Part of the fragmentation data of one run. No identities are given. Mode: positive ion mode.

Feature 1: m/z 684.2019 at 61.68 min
147.066 52
149.045 336
167.056 55
207.032 65
221.085 492
223.064 78
225.043 338
239.095 197
266.999 82
281.051 182
285.010 239
299.062 168
341.018 1000
355.070 762
359.029 988
400.985 171
415.037 40
418.995 71
429.089 440
475.004 75

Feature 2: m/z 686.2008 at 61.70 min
147.066 126
149.045 703
151.041 107
167.055 111
207.033 99
221.084 677
222.085 175
223.080 253
225.043 523
226.043 164
227.040 156
239.095 225
281.052 227
282.052 99
283.048 139
285.010 314
286.010 125
287.006 172
299.062 188
300.062 88
301.059 116
341.018 915
342.018 469
343.016 967
355.070 610
356.071 341
357.068 608
359.029 890
360.029 511
361.026 1000
400.984 122
402.983 206
429.089 197
430.090 171
431.087 380
477.002 125

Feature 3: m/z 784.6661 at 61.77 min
146.982 175
184.073 1000
579.534 93
601.517 172
725.508 142

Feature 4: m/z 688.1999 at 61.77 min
147.065 136
149.045 799
150.043 132
151.041 357
167.055 130
221.084 379
222.085 247
223.080 396
225.043 489
226.043 241
227.039 416
239.094 110
241.092 174
268.995 131
281.052 126
283.048 200
285.009 211
286.012 147
287.007 459
288.008 117
301.058 165
326.985 111
341.018 307
342.017 351
343.015 980
344.016 359
345.015 380
356.072 114
357.069 324
359.030 344
360.029 363
361.026 1000
362.026 427
363.023 410
402.984 201
403.984 121

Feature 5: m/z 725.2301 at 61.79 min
185.069 57
361.321 131
364.272 507
365.283 160
579.698 85
600.592 196
601.605 1000
627.693 68
666.625 302
681.556 41
682.686 51
706.842 100
707.662 153

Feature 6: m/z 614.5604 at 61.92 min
250.300 43
262.257 59
264.240 1000
265.271 92
266.328 52
312.305 43
313.261 252
314.285 400
315.259 260
339.286 142
340.281 277
341.304 285
342.313 53
578.664 52
579.586 895
595.835 131
596.711 536
597.594 838

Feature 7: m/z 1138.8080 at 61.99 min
632.731 168
633.729 238
634.733 321
652.724 68
796.771 46
958.848 160
975.914 53
976.817 108
1120.875 1000

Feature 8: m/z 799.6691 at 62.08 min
184.011 1000
185.084 44
657.756 84
658.690 467
781.747 155

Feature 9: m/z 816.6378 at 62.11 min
183.992 1000
184.997 257
186.015 89
757.608 137

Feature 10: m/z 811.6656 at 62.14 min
184.033 474
627.683 158
628.670 101
751.685 1000
752.648 589
793.798 90

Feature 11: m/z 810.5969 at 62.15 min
146.982 725
184.073 451
605.550 406
627.532 1000
751.524 542
810.598 336

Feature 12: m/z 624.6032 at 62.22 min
147.066 57
149.045 348
167.055 54
207.033 108
221.084 1000
225.043 550
239.095 402
281.051 262
295.103 542
299.062 264
313.114 64
355.070 92
369.122 217

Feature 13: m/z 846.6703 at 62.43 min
183.990 108
661.700 1000
684.724 51
705.701 67
786.638 43
787.668 339
788.689 210
803.667 77

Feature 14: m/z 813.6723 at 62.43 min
184.021 1000
184.995 108
628.628 55
629.694 57
651.833 172
672.794 64
752.585 69
753.620 512
754.655 154
795.886 88

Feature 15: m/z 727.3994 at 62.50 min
333.355 226
335.352 195
340.004 170
340.970 109
342.059 219
351.345 1000
352.356 510
709.206 167
710.299 988

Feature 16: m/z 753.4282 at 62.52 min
361.308 169
362.422 112
364.354 122
365.346 44
392.371 688
393.365 336
414.362 131
459.427 41
589.816 52
606.777 52
611.763 50
612.700 78
627.690 52
628.676 698
629.682 280
693.625 85
694.615 64
709.637 1000
710.681 501
734.701 110
735.717 146

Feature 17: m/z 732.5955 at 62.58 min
184.009 617
392.330 78
393.330 141
394.334 73
591.645 1000
714.739 44

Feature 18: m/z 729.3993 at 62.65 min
184.076 107
334.398 172
337.415 49
339.664 71
342.073 283
343.048 122
353.396 1000
390.389 354
391.334 200
393.368 44
605.579 46
612.800 60
622.101 49
669.598 251
670.645 316
672.469 40
685.769 139
686.719 60
693.838 69
710.560 125
711.907 764
712.610 633

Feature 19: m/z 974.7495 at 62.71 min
184.073 354
222.976 45
224.979 181
265.990 136
266.989 1000
392.199 139
584.730 41
810.800 42

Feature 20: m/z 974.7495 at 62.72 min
632.692 693
650.700 107
956.800 1000

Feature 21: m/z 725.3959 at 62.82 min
333.393 254
340.047 254
351.417 1000
708.362 492

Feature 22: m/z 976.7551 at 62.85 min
632.692 73
633.760 199
634.700 388
651.709 41
652.749 73
958.799 1000

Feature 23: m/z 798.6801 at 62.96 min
184.001 1000
184.980 87
618.697 68
657.678 425
738.652 51
739.669 114
754.639 49
780.715 283

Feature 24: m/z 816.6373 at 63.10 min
184.016 1000
185.029 236
185.999 100
757.629 153

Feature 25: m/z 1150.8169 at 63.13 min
355.832 294
470.314 169
474.078 61
490.258 132
498.433 119
520.317 57
521.283 122
536.529 50
549.428 165
629.915 97
646.557 253
660.873 168
665.060 57
667.769 198
710.034 89
784.716 299
810.610 321
838.817 69
893.068 132
936.702 113
947.281 126
963.909 53
971.100 130
988.955 244
1011.198 56
1040.962 124
1044.994 269
1056.617 222
1073.826 158
1078.870 87
1085.540 380
1091.394 120
1105.049 76
1116.468 119
1121.305 110
1132.973 1000

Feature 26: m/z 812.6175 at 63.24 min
183.981 480
628.635 156
629.625 50
631.732 49
751.783 110
752.652 1000
753.609 333

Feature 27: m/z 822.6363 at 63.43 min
184.009 1000
554.545 51
681.666 88
762.689 304
763.689 404
779.665 105

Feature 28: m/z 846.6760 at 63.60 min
184.012 372
531.232 48
550.535 70
630.735 71
661.755 1000
705.738 104
787.734 606
788.786 67
803.720 114
837.475 199
838.357 53

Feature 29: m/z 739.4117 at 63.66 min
340.081 239
347.410 309
365.385 1000
370.415 91
722.329 462

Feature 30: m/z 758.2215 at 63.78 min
149.045 199
184.074 1000
221.085 182
225.043 102
239.095 67
281.051 359
299.062 316
341.018 221
344.977 40
355.070 222
359.029 233
415.037 277
429.089 135
503.108 55

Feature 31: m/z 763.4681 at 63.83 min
184.006 1000
185.015 225
186.017 49
322.033 53
389.464 41
390.460 108
408.491 270
746.843 59
747.510 105

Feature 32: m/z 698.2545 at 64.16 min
147.066 93
149.045 499
167.055 82
207.033 140
209.012 48
221.084 1000
225.043 718
239.095 397
281.051 392
295.103 334
299.062 342
313.114 45
355.070 105
369.122 145

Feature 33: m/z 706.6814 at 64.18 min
184.010 674
565.705 78
579.669 102
580.506 195
630.736 603
648.671 1000
689.123 60
689.886 45

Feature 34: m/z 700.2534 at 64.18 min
147.066 111
149.045 645
150.044 72
151.041 115
167.055 117
207.032 143
209.013 49
209.028 46
221.084 1000
222.085 269
223.081 312
225.043 727
226.043 204
227.039 249
239.095 430
240.096 107
241.092 136
281.051 331
282.051 127
283.048 190
295.103 239
296.104 118
297.100 157
299.062 256
300.062 113
301.059 159
355.070 43
357.067 45
369.121 92
371.119 98

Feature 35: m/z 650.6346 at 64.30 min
632.667 1000
633.586 133

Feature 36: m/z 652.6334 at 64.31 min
622.731 99
634.708 1000
635.556 159

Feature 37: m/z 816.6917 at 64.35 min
125.000 54
184.073 1000
185.077 259
186.078 146

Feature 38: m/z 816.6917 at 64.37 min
184.036 1000
185.040 327
186.025 151
757.652 71
798.854 222

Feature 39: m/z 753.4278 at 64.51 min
340.091 221
361.447 352
379.445 1000
735.732 95
736.532 286

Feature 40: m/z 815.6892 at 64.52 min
183.985 1000
184.976 195
185.984 60
797.707 210

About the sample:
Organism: Homo sapiens
Acquired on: LTQ Orbitrap Velos
This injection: treatment: mock infection (no virus); method: lipidomics LC-MS/MS, positive mode, HSS T3, LTQ Orbitrap Velos; material: primary lung fibroblasts; time: 48 h
Data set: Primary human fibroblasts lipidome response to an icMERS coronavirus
